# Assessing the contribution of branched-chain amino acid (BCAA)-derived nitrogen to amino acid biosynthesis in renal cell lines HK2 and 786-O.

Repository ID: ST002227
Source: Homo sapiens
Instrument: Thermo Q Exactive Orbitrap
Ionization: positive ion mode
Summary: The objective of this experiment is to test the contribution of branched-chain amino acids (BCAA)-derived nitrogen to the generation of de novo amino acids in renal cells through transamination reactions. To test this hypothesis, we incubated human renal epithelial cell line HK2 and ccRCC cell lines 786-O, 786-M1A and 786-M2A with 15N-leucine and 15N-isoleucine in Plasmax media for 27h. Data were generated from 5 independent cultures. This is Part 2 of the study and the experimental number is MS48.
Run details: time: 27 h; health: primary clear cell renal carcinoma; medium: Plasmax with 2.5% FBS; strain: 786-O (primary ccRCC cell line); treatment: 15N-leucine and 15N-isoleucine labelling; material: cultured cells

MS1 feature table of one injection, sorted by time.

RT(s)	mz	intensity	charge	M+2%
88	526.393	1.1e6	-	-
88	741.475	1.1e6	2	-
88	389.110	1.1e6	-	-
88	644.453	1.1e6	1	-
88	630.228	1.0e6	3	-
88	742.570	9.4e5	1	-
88	608.216	8.4e5	3	-
88	184.073	8.3e5	-	-
88	691.433	7.4e5	-	-
88	659.579	7.2e5	-	-
88	660.486	7.2e5	-	-
88	609.399	6.9e5	2	-
88	742.489	6.9e5	-	-
88	672.486	6.8e5	-	-
88	690.536	6.4e5	-	-
88	726.455	6.4e5	-	-
88	638.401	6.4e5	-	-
88	688.931	6.4e5	-	-
88	223.063	6.3e5	-	-
88	688.482	6.1e5	-	-
88	674.589	6.1e5	-	-
88	81.505	6.0e5	-	-
88	297.081	5.5e5	-	-
88	543.019	5.4e5	-	-
88	452.320	5.2e5	-	-
88	424.361	5.1e5	-	-
88	666.917	5.0e5	3	-
88	541.023	4.8e5	-	-
88	580.653	4.5e5	-	-
88	726.500	4.2e5	-	-
88	468.388	3.9e5	-	-
88	661.419	3.8e5	-	-
88	512.340	3.7e5	-	-
88	630.475	3.6e5	-	-
88	717.446	3.4e5	-	-
88	667.418	3.4e5	-	-
88	124.999	3.4e5	-	-
88	466.336	3.4e5	-	-
90	632.455	1.4e6	1	-
90	720.548	1.3e6	1	-
